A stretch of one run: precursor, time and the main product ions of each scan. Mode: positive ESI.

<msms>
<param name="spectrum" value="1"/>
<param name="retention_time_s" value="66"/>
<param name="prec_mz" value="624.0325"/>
<Mz>331.9527 393.9690 415.9703 455.9851 475.9925 477.9876 540.0045 558.0146 622.0286 624.0330</Mz>
<int>27 32 24 26 35 42 114 40 1000 27</int>
</msms>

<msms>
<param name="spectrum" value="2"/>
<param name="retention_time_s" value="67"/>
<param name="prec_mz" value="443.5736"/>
<Mz>140.0018 170.0248 170.0506 171.0269 187.0239 188.0362 214.0154 215.0214 232.0254 233.0312 281.0931 282.0949 283.0944 285.0914 298.1041 299.1051 300.1066 301.1056 303.1001 327.0967 328.1011 387.0347</Mz>
<int>148 341 158 146 176 272 379 386 374 155 398 422 660 335 129 1000 966 602 237 196 195 166</int>
</msms>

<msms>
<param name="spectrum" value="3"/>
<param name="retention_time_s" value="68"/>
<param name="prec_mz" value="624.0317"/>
<Mz>331.9535 393.9701 413.9763 415.9724 455.9874 475.9915 477.9879 540.0053 541.0067 558.0146 622.0287 624.0312</Mz>
<int>24 39 22 21 29 37 55 127 21 48 1000 22</int>
</msms>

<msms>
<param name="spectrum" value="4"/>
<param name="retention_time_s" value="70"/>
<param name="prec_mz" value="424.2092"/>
<Mz>152.0372 170.0481 188.0577 198.0427 199.0443 206.0653 216.0535 217.0580 234.0643 265.1242 283.1357 311.1252 311.1734 312.1280 313.1254 329.1388</Mz>
<int>40 105 45 924 65 20 1000 98 410 30 29 289 23 55 22 63</int>
</msms>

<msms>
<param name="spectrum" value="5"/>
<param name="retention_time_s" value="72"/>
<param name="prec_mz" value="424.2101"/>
<Mz>127.0867 139.9900 152.0360 170.0480 172.0482 188.0596 197.2483 198.0430 199.0463 200.0439 213.0523 216.0529 217.0570 218.0536 234.0643 235.0679 303.7202 311.1250 312.1320 313.2059 329.1375 366.0550</Mz>
<int>29 27 43 105 34 87 27 931 45 36 27 1000 113 36 325 38 27 167 29 28 90 31</int>
</msms>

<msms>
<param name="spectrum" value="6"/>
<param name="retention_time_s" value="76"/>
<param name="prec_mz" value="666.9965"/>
<Mz>169.0914 252.9261 255.0676 258.1180 300.0735 403.0195 455.9818 509.2466 524.4709 540.0009 553.2941 558.0282 574.2057 602.0169 603.0219 622.0258 623.0354 623.1080 624.0256 649.9974 653.9004 665.4076</Mz>
<int>51 47 57 55 48 49 74 49 53 102 51 53 51 191 94 1000 144 49 71 49 49 49</int>
</msms>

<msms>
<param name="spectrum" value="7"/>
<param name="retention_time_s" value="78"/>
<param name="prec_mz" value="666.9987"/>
<Mz>224.0505 331.9568 413.9685 426.3273 455.9686 457.9826 469.2625 477.9945 487.2321 496.1044 505.2712 518.0019 519.9997 539.9057 540.0060 540.0555 552.2520 561.9999 602.0179 619.9662 622.0259 623.0298</Mz>
<int>48 51 52 45 48 50 47 72 52 48 49 58 54 52 118 53 60 60 138 49 1000 126</int>
</msms>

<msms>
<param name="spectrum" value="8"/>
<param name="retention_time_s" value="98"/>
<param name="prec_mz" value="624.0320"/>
<Mz>331.9526 393.9698 413.9757 455.9853 475.9916 477.9874 540.0044 558.0144 622.0289 624.0301</Mz>
<int>20 31 20 24 31 49 112 34 1000 27</int>
</msms>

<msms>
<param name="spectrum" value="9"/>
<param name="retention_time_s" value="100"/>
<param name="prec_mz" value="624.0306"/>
<Mz>393.9693 415.9704 455.9848 475.9916 477.9872 540.0046 558.0140 622.0286 624.0315</Mz>
<int>37 21 26 26 54 120 40 1000 22</int>
</msms>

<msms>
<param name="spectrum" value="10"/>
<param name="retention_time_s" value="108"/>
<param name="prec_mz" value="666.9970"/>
<Mz>126.8537 203.1033 385.2352 409.0598 429.2516 457.2493 477.9840 490.8176 496.7644 499.9879 520.0048 528.3339 540.0060 541.0081 559.0189 582.0092 602.0212 603.0188 622.0269 622.1027 623.0258 624.0282</Mz>
<int>49 51 52 50 62 53 105 49 55 52 51 53 98 78 56 49 125 57 1000 61 166 106</int>
</msms>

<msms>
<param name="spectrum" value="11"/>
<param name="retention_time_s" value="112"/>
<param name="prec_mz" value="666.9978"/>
<Mz>133.0461 201.1365 207.9506 214.0282 340.0675 388.2177 415.0516 415.9633 452.7464 469.8397 477.9968 507.2123 512.4681 540.0027 551.0615 581.9993 602.0200 603.0103 622.0248 622.1280 623.0219 656.9717</Mz>
<int>52 51 55 52 44 46 58 53 50 41 56 51 44 115 48 46 127 97 1000 79 113 42</int>
</msms>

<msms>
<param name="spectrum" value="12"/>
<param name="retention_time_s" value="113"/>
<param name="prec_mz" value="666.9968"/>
<Mz>120.0823 158.8327 158.9605 270.0040 271.1091 334.0534 350.1630 361.0292 379.0993 435.9739 457.9760 477.9971 487.0478 493.9948 534.0604 540.0082 570.1405 602.0185 622.0261 622.1002 623.0248 624.0359</Mz>
<int>58 39 39 48 38 51 39 44 44 61 46 64 51 42 46 152 48 55 1000 53 136 38</int>
</msms>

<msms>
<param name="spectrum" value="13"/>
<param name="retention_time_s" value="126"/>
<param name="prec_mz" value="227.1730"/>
<Mz>97.9718 98.1107 100.9292 105.9336 112.0128 113.0588 114.0908 115.0920 117.9377 118.9436 118.9718 128.9375 134.9420 145.0346 160.9314 161.9972 163.9465 164.9045 165.0193 175.1150 191.1019 222.0466</Mz>
<int>121 89 193 73 83 72 1000 355 72 175 86 72 79 111 73 84 72 86 73 114 76 82</int>
</msms>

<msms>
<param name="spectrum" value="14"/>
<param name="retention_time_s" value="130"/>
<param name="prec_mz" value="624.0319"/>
<Mz>393.9700 413.9757 455.9845 475.9923 477.9875 540.0046 558.0149 622.0289 624.0317</Mz>
<int>32 21 30 28 47 135 43 1000 24</int>
</msms>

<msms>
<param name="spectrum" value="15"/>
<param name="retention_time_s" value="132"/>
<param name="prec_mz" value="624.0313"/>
<Mz>393.9693 415.9721 455.9851 475.9915 477.9870 540.0043 558.0151 622.0287 624.0319</Mz>
<int>34 23 21 31 57 118 37 1000 22</int>
</msms>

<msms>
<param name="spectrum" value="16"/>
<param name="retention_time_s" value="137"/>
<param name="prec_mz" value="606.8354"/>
<Mz>129.1011 187.1070 188.1085 209.1242 213.1234 229.1252 230.1503 231.1529 255.1056 272.1354 315.2043 327.1361 342.6780 369.1499 386.1723 449.7402 450.2364 454.2450 471.2602 482.2366 499.2628 606.8387</Mz>
<int>456 1000 119 56 68 66 299 75 112 56 63 56 64 65 85 91 58 58 142 60 92 108</int>
</msms>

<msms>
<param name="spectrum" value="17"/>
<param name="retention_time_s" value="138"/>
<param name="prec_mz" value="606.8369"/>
<Mz>101.0711 129.1011 130.1048 143.1182 157.1069 186.0886 187.1068 188.1086 212.1391 226.1539 227.1125 230.1476 255.1093 272.1339 315.2027 342.6731 369.1502 386.1745 454.2385 471.2676 499.2604 606.8351</Mz>
<int>46 625 84 52 64 67 1000 140 59 51 46 225 76 113 71 52 76 83 68 118 84 172</int>
</msms>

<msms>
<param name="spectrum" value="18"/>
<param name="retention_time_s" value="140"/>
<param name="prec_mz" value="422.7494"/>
<Mz>110.0690 120.0785 129.1004 136.0735 140.0774 147.1104 156.0716 169.1286 175.1157 197.1239 201.1192 203.0949 206.0925 211.1500 226.1506 227.1549 235.1134 239.1429 244.1593 329.2216 340.1892 357.2137</Mz>
<int>889 455 1000 495 285 453 231 272 384 239 445 211 216 632 266 208 211 303 518 439 258 211</int>
</msms>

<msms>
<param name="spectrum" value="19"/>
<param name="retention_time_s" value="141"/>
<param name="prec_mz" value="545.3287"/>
<Mz>110.0689 129.0997 136.0721 157.1303 175.1144 181.0538 185.1273 186.1268 189.0846 201.0739 201.1164 213.0860 217.0753 225.1645 226.1184 226.1696 245.1147 253.1634 255.1069 330.1902 432.2491 545.3308</Mz>
<int>320 741 254 431 182 179 189 169 210 203 176 233 177 399 215 236 186 235 173 176 386 1000</int>
</msms>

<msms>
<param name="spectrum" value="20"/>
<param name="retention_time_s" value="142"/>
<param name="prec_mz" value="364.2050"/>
<Mz>110.0657 112.0841 127.0801 129.0633 129.0951 130.0796 141.0597 147.1056 155.0739 156.0793 159.0675 175.1132 187.0608 191.0768 195.0934 197.1188 215.1276 218.1399 243.1288 256.1220 284.1113 300.1422</Mz>
<int>156 141 248 151 373 389 145 414 841 174 330 142 289 149 145 230 196 233 207 223 1000 157</int>
</msms>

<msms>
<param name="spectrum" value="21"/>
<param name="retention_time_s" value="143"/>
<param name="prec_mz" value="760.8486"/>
<Mz>102.0493 141.0954 169.0887 213.0778 240.1230 241.0706 259.0808 298.1260 311.1564 324.1031 332.1282 337.1696 342.1144 343.1186 360.1264 408.2054 413.1480 414.1501 431.1568 444.2257 479.2376 612.3051</Mz>
<int>107 128 393 193 490 173 119 93 120 125 93 106 1000 185 197 127 371 116 185 380 112 266</int>
</msms>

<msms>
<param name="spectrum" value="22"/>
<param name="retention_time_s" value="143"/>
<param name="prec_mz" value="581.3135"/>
<Mz>110.0655 136.0709 141.0963 143.1117 158.0879 169.0859 178.1265 197.1221 214.1488 223.1448 224.1443 242.1388 251.1372 252.1402 313.1706 331.1850 344.1554 361.1812 379.1907 380.1972 492.2672 581.3140</Mz>
<int>622 172 100 105 111 102 341 126 143 791 161 541 1000 159 209 123 102 506 375 111 185 471</int>
</msms>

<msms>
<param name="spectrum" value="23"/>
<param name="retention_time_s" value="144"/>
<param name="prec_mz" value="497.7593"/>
<Mz>129.0953 136.0692 141.0956 142.0802 155.0728 165.0466 169.0888 170.0745 171.1420 182.0727 183.0742 187.0988 188.1017 215.0921 215.1295 216.0944 230.1047 258.1302 276.1414 281.1357 347.1753 444.2263</Mz>
<int>77 46 106 82 38 49 189 35 34 166 37 1000 118 457 83 51 38 35 40 122 34 72</int>
</msms>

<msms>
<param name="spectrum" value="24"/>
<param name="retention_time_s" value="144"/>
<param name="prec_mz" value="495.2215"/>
<Mz>110.0672 120.0752 127.0795 128.0664 129.0973 136.0697 141.0949 142.0798 165.0461 169.0888 171.1070 175.1117 182.0725 183.0756 187.0991 188.1016 215.0927 216.0958 281.1365 314.1606 444.2253</Mz>
<int>31 24 44 23 52 98 37 102 71 80 22 33 110 23 1000 78 369 37 125 27 29</int>
</msms>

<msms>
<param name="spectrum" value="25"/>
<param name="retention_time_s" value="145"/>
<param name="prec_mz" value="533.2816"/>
<Mz>129.0987 145.0574 169.0936 173.1243 187.1038 199.1029 201.1189 203.1336 213.1192 216.1295 226.1134 244.1247 290.1645 312.1847 313.1444 314.1453 327.1585 331.1537 381.2068 398.2327 416.2418 426.2260</Mz>
<int>86 180 83 1000 183 78 518 146 148 130 186 498 120 103 565 105 80 364 75 115 83 128</int>
</msms>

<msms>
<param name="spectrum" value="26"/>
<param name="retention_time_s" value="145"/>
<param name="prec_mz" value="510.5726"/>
<Mz>102.0529 110.0684 120.0775 129.0992 136.0728 155.0768 157.1309 173.0874 175.1151 181.1050 185.1246 201.0830 209.0993 210.1196 227.0957 266.1195 268.1367 304.1573 370.6620 395.1576 417.2409 488.2712</Mz>
<int>198 919 195 239 1000 243 295 296 557 273 167 250 452 163 156 204 154 163 177 162 302 309</int>
</msms>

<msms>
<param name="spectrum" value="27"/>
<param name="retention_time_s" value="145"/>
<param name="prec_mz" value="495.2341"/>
<Mz>110.0684 120.0778 129.0995 136.0727 145.0571 165.0571 169.0927 173.1249 175.1141 182.0757 187.1035 188.1065 197.0968 197.1250 201.1245 215.0976 216.0981 228.1246 259.1371 261.0763 262.1436 281.1440</Mz>
<int>244 101 253 484 124 101 88 112 162 224 1000 116 103 140 99 728 138 128 92 90 90 305</int>
</msms>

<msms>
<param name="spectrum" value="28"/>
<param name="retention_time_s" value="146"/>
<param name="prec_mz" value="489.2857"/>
<Mz>110.0696 129.1001 136.0735 155.0787 156.0744 187.0679 199.1772 200.1355 200.1812 231.1213 256.1249 284.1192 284.1650 285.1217 300.1514 355.2003 369.2072 376.2021 376.7011 397.2034 440.2417 468.2406</Mz>
<int>319 367 105 352 1000 193 407 181 88 153 145 613 116 111 158 90 119 415 155 144 79 91</int>
</msms>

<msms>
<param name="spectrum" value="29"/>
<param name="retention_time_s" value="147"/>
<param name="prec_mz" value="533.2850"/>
<Mz>110.0692 129.1000 136.0727 145.0623 157.1313 159.0885 169.0957 173.1253 187.1044 187.1447 201.1203 203.1371 213.0820 215.1333 226.1145 244.1248 268.1237 312.1948 313.1447 314.1521 427.2198 456.2836</Mz>
<int>646 905 998 277 319 302 364 1000 298 381 950 323 358 400 441 404 443 273 420 333 373 319</int>
</msms>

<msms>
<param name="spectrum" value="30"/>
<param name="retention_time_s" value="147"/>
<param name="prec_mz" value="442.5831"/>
<Mz>129.0998 141.0628 141.0998 143.0414 143.1153 155.1154 157.1305 158.0902 169.0940 175.1158 183.1111 185.0525 186.0858 195.0354 212.1367 230.0740 230.1460 238.1142 271.1725 280.1267 298.1351 439.2560</Mz>
<int>1000 166 260 283 271 178 190 295 398 438 200 348 242 202 196 218 197 230 280 246 234 212</int>
</msms>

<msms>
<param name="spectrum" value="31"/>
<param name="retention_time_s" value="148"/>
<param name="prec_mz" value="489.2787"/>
<Mz>102.0515 110.0678 120.0758 129.0986 147.0727 155.0774 156.0712 159.0765 199.0623 199.1747 200.1320 201.1163 215.1316 226.1111 284.1148 284.1630 285.1169 300.1506 376.1949 397.1998 441.2290 468.2363</Mz>
<int>234 345 255 1000 230 902 912 257 282 412 241 470 330 229 795 241 260 276 324 292 241 348</int>
</msms>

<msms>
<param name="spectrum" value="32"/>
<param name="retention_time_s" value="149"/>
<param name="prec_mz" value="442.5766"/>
<Mz>110.0674 120.0764 129.0984 130.0610 136.0721 143.1153 147.1109 155.0755 157.1299 169.0908 169.1301 171.1084 186.1165 187.0647 199.1047 200.1351 215.1343 217.1297 226.1116 226.1462 229.1481 244.1545</Mz>
<int>189 418 798 197 431 188 208 167 194 227 197 272 178 203 225 181 347 201 178 170 1000 364</int>
</msms>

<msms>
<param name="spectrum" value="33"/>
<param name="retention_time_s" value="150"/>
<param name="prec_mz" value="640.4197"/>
<Mz>102.0519 120.0790 129.0981 143.1137 147.0702 147.1083 169.0935 171.1078 173.1229 186.0936 226.1105 226.1472 227.1655 244.1567 245.1610 266.1150 284.1891 285.1937 357.2385 470.3131 602.0070 640.4144</Mz>
<int>100 127 307 132 116 205 126 672 169 109 99 142 175 1000 109 117 522 129 121 98 116 502</int>
</msms>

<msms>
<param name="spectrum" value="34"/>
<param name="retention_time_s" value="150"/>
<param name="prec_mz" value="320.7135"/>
<Mz>101.1030 110.0682 115.0811 120.0773 129.0965 130.0820 131.0883 143.1135 147.1073 171.1057 175.1133 183.1451 185.1590 195.1047 199.1738 204.1291 209.1181 211.1359 226.1513 244.1573 245.1632 255.1365</Mz>
<int>125 111 109 188 436 275 85 280 520 172 207 95 194 105 90 127 106 93 173 1000 197 92</int>
</msms>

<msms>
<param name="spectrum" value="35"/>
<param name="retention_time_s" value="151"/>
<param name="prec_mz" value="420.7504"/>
<Mz>127.0821 129.0983 130.0821 147.1080 155.0767 156.0797 159.0717 187.0653 199.1742 200.1769 215.1330 218.1432 243.1262 256.1212 284.1156 285.1178 300.1460 307.6693 331.2231 355.1510 369.2014 397.1956</Mz>
<int>150 156 151 252 838 71 66 193 531 61 69 309 70 206 1000 142 154 164 116 63 133 218</int>
</msms>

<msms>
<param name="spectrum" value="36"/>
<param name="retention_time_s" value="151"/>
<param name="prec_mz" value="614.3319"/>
<Mz>102.0530 110.0674 115.0831 120.0787 129.0973 136.0716 187.1020 199.1764 201.1151 213.0785 215.1308 217.0748 234.1192 240.1263 243.1319 245.1041 255.0977 283.1698 284.1143 313.1754 357.1547 413.2040</Mz>
<int>347 634 277 368 1000 490 317 359 569 289 357 329 324 273 289 319 277 266 263 268 331 340</int>
</msms>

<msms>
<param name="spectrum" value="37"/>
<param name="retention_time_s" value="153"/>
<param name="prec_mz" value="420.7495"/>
<Mz>102.0510 127.0823 129.0975 130.0816 147.1074 155.0760 159.0708 187.0646 197.1212 199.1736 200.1770 215.1309 218.1426 243.1263 256.1202 284.1148 285.1175 300.1445 307.6684 331.2233 369.2014 397.1943</Mz>
<int>66 196 239 169 235 923 98 211 61 460 58 112 274 62 242 1000 129 146 123 124 116 213</int>
</msms>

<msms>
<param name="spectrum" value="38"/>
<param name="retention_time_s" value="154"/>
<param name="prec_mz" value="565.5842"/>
<Mz>104.0490 120.0754 129.0978 130.0833 147.1065 185.0860 186.1174 201.0807 201.1153 209.0845 213.0804 215.1326 222.1162 226.1111 240.1264 243.1255 244.1216 247.0660 262.1305 265.0857 344.1164 409.1922</Mz>
<int>117 141 1000 151 158 101 110 161 92 152 317 214 94 281 285 123 188 95 250 99 94 168</int>
</msms>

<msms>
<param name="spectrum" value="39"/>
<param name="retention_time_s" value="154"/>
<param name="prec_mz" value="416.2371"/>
<Mz>98.0567 102.0506 116.0667 140.0653 143.0765 156.1086 158.0853 161.0862 171.0706 175.1127 189.0805 197.1218 199.1735 203.0966 215.1311 227.1679 231.0907 243.1250 271.1657 288.1928 300.1095 401.2727</Mz>
<int>133 198 834 133 448 220 167 531 456 1000 198 201 668 247 760 233 154 431 460 443 195 449</int>
</msms>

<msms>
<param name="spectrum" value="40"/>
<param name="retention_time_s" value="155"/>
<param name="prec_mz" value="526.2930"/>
<Mz>110.0666 120.0748 129.0972 136.0695 141.0962 155.0744 155.1137 169.0913 173.1214 183.1057 187.1009 188.1015 200.1324 201.1333 211.1387 215.1317 228.1251 229.1451 230.1415 243.1288 299.1613 300.1805</Mz>
<int>103 148 402 129 213 84 270 285 90 253 1000 81 755 112 93 95 357 110 153 89 103 168</int>
</msms>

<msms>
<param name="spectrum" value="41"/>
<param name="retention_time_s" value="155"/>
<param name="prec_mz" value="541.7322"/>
<Mz>110.0671 120.0787 129.0976 132.0979 136.0707 147.0688 155.0757 169.0901 173.1237 175.1122 181.1031 192.0718 203.1316 209.0959 212.0961 215.1312 227.1642 229.1474 240.1228 243.1355 244.1228 449.1997</Mz>
<int>637 353 765 240 1000 357 235 269 205 280 230 296 212 812 301 397 274 327 230 235 244 243</int>
</msms>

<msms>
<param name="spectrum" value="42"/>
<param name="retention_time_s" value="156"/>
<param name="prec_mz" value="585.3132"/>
<Mz>129.0987 141.0981 143.0401 143.1144 169.0919 185.0500 186.0813 187.1014 195.0329 202.0764 212.1329 213.0444 215.1326 230.0700 230.1436 231.0718 242.1422 298.1308 299.1632 300.1825 343.1516 428.2729</Mz>
<int>749 123 116 122 284 273 147 123 123 413 121 126 146 1000 546 194 136 180 160 377 144 254</int>
</msms>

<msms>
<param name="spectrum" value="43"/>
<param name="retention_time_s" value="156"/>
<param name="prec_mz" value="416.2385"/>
<Mz>102.0520 110.0668 116.0668 120.0781 129.0986 136.0724 141.0972 143.0779 156.0738 159.1069 161.0870 171.0718 175.1137 184.0662 187.1012 199.1754 200.1317 215.1319 227.1694 271.1697 288.1929 401.2745</Mz>
<int>202 302 1000 298 537 292 239 406 207 566 234 413 455 208 224 421 251 771 292 365 272 335</int>
</msms>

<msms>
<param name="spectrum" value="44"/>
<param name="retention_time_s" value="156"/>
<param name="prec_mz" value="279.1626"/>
<Mz>93.0646 96.9502 103.0508 105.0552 118.0618 120.0773 121.0818 122.0822 135.0751 137.0721 149.0182 167.0992</Mz>
<int>22 21 223 20 55 1000 112 22 20 29 40 63</int>
</msms>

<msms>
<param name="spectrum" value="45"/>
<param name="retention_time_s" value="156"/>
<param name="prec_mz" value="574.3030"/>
<Mz>120.0786 129.0974 136.0705 144.0716 172.0667 173.1234 185.1595 201.1171 213.1529 215.1329 226.1147 240.1255 243.1268 258.1386 268.1222 285.1465 313.1508 337.1405 342.1938 353.2046 354.1668 372.1746</Mz>
<int>235 340 203 317 847 399 252 247 192 1000 207 269 741 190 224 858 205 221 354 237 409 363</int>
</msms>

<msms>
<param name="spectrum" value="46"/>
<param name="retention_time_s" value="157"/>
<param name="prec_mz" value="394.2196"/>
<Mz>101.0671 110.0682 115.0841 120.0767 136.0716 143.1140 156.0717 169.1284 171.1078 172.1028 186.0858 197.0963 197.1220 203.1111 230.1229 231.1056 248.1319 249.1490 255.1397 296.1628 313.1877 331.1987</Mz>
<int>170 472 146 972 677 626 1000 625 167 313 508 264 228 243 236 699 254 153 146 164 170 230</int>
</msms>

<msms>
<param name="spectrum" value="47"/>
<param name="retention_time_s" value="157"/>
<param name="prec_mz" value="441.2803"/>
<Mz>129.0973 130.0831 131.1138 143.1139 147.1080 155.0769 171.1073 172.1029 182.0864 200.0960 208.0899 213.1516 226.1483 242.1405 244.1581 245.1607 282.1351 284.1881 299.1622 313.1777 357.2391 412.2421</Mz>
<int>231 154 201 144 255 160 410 236 127 225 158 95 142 192 1000 164 107 238 392 116 104 105</int>
</msms>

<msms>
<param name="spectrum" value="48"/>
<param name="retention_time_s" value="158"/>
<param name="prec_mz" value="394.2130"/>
<Mz>101.0676 103.0517 110.0683 112.0816 115.0836 120.0766 121.0784 129.0976 136.0715 143.1140 156.0711 169.1282 186.0864 197.0978 197.1184 201.1164 231.1046 242.1416 254.1411 296.1621 313.1909 331.2009</Mz>
<int>285 171 326 259 201 1000 181 293 493 753 665 312 311 211 216 372 261 181 220 185 229 381</int>
</msms>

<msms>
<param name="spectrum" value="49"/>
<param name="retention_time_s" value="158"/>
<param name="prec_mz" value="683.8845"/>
<Mz>120.0755 129.0978 130.0451 133.0562 155.0766 185.0858 187.1400 201.1158 211.1334 213.0791 215.1336 226.1476 230.1065 231.1055 247.0995 279.1212 292.1198 297.1442 299.1975 325.1385 343.1835 622.0137</Mz>
<int>71 136 82 77 83 77 86 76 76 185 125 69 1000 193 69 87 77 76 92 90 105 84</int>
</msms>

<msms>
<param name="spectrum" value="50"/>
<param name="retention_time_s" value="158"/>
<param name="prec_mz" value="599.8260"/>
<Mz>110.0687 120.0756 127.0802 129.0991 132.0945 136.0718 157.1275 159.0742 171.1078 173.1214 183.1433 185.0863 187.1032 197.1233 201.1149 215.1310 217.0735 221.1220 230.1061 233.1378 330.1545 441.2355</Mz>
<int>541 1000 371 516 357 435 354 394 335 602 424 342 345 356 388 931 332 816 546 342 428 354</int>
</msms>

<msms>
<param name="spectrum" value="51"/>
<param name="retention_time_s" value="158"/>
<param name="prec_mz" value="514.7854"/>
<Mz>110.0668 120.0776 129.0982 136.0693 143.1130 155.0761 169.1285 172.1103 173.1217 175.1151 187.1019 197.1222 199.1016 201.1175 203.1322 215.1276 217.0735 217.1309 226.1496 272.1152 341.1708 452.1974</Mz>
<int>464 265 533 269 448 392 1000 373 229 249 226 278 211 421 203 209 256 770 351 267 353 248</int>
</msms>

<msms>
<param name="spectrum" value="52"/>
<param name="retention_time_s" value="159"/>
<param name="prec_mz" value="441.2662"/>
<Mz>129.0948 130.0764 131.1084 136.0649 143.1079 147.1027 155.0735 171.1010 172.0982 183.1369 185.1568 187.0975 200.0892 215.1263 226.1428 227.1204 227.1628 242.1322 244.1498 282.1288 284.1803 299.1495</Mz>
<int>426 315 412 306 519 538 285 582 238 287 254 296 407 431 353 237 299 535 1000 263 255 389</int>
</msms>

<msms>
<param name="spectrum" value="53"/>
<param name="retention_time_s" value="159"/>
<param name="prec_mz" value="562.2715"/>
<Mz>110.0640 120.0717 129.0953 136.0672 141.0926 145.0874 155.0710 167.0740 169.1243 171.0645 175.0957 183.0997 197.1147 201.1097 213.0722 215.1255 243.1179 245.1699 272.1447 300.1000 318.1082 445.2242</Mz>
<int>302 280 533 222 177 325 175 204 200 1000 219 177 435 189 170 624 370 170 267 402 285 197</int>
</msms>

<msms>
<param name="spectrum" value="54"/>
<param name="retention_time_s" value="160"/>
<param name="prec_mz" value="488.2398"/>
<Mz>110.0622 120.0708 129.0556 129.0935 132.0939 141.0932 156.0914 157.1244 159.0804 173.1164 183.0994 197.1150 201.1103 202.1138 211.0998 215.1247 229.1059 229.1402 242.1344 243.1167 260.1452 292.1819</Mz>
<int>146 283 109 293 318 168 300 241 126 184 186 229 1000 302 187 193 229 156 742 470 108 149</int>
</msms>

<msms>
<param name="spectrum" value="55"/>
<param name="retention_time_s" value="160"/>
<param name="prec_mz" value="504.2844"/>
<Mz>110.0633 120.0727 129.0933 130.0573 130.0974 136.0647 143.1075 159.0784 173.1169 175.0773 185.0813 187.0950 197.1139 201.1118 219.0623 227.0900 227.1607 235.0934 245.0639 263.1201 373.1539 445.7134</Mz>
<int>512 723 1000 223 349 366 402 323 313 386 297 273 322 369 220 220 244 590 331 417 210 236</int>
</msms>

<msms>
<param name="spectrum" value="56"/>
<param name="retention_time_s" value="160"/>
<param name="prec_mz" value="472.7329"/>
<Mz>112.0772 120.0708 121.0727 129.0555 129.0920 143.1066 158.0793 169.1204 175.1036 197.1136 201.1125 215.0975 230.1102 231.0936 232.1201 242.1295 245.1084 248.1212 276.1149 411.2014 428.2263 429.2373</Mz>
<int>276 908 230 352 324 455 292 1000 329 757 216 219 302 450 228 565 238 266 210 271 984 266</int>
</msms>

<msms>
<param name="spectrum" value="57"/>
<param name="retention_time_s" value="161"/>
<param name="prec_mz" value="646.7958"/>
<Mz>129.0916 136.0643 137.0679 165.0404 173.1133 174.1168 182.0677 186.1097 201.1070 214.1028 215.1211 229.1359 235.1254 243.1191 263.1194 265.1003 283.1074 284.1096 325.1630 357.1483 364.1577 456.2101</Mz>
<int>201 1000 258 145 622 165 403 160 801 162 395 158 430 159 275 143 250 160 167 135 555 153</int>
</msms>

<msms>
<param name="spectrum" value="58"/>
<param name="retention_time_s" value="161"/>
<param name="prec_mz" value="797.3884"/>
<Mz>147.0648 186.1093 212.0863 213.0868 214.1013 260.1382 283.1218 299.1845 325.1628 327.1735 396.2314 455.1988 471.2185 472.2216 521.2307 538.2600 584.2976 623.3340 634.3088 651.3256 652.3385 797.3898</Mz>
<int>211 166 645 169 320 179 119 116 379 126 142 119 1000 295 131 167 112 107 115 196 147 194</int>
</msms>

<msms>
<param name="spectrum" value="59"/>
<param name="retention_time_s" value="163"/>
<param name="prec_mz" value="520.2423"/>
<Mz>103.0504 116.0656 120.0759 121.0783 156.0045 158.0829 175.1112 184.0638 185.0470 201.1158 202.0748 219.1404 220.1432 229.1073 230.0677 249.1126 269.1102 287.1224 304.1485 343.1465 434.1882 451.2103</Mz>
<int>49 59 1000 108 77 75 205 50 72 61 91 378 58 49 213 54 89 64 58 82 61 112</int>
</msms>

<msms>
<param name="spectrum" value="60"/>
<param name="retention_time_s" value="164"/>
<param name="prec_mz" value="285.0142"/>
<Mz>92.0467 108.0416 109.0447 130.0128 132.0096 156.0072 157.0097 158.0033 184.0689</Mz>
<int>182 985 55 158 40 1000 59 29 21</int>
</msms>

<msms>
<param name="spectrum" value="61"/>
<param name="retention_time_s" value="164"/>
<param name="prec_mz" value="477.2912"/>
<Mz>127.0827 129.0984 147.1078 155.0764 157.1284 197.1210 199.1741 200.1791 218.1420 227.1681 243.1259 256.1216 284.1152 285.0109 285.1183 300.1452 307.6685 331.2240 369.2000 397.1957 440.2344 468.2309</Mz>
<int>100 271 140 496 93 112 886 144 256 505 148 217 1000 105 158 130 154 102 318 498 184 181</int>
</msms>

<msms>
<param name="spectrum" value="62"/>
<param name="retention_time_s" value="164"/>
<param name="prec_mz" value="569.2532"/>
<Mz>108.0409 130.0123 156.0070 157.0094 158.0030 237.1164 285.0129 286.0143 287.0096</Mz>
<int>103 22 1000 62 31 27 794 80 189</int>
</msms>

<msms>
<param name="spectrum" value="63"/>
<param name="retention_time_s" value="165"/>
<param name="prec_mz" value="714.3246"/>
<Mz>115.0830 120.0770 136.0701 187.1387 189.1183 197.1261 205.0884 211.1364 215.1328 229.1487 245.1272 284.1163 285.0100 285.1179 286.1682 300.1432 317.1750 397.1942 435.2044 486.2400 487.2419 546.2192</Mz>
<int>190 341 517 323 203 242 212 194 460 191 240 850 173 239 196 177 177 559 190 1000 404 186</int>
</msms>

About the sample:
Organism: Homo sapiens
MS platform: maXis
Material: gastrointestinal mucosal biopsy or stool
Method: organic extract, maXis
Title: Human dataset
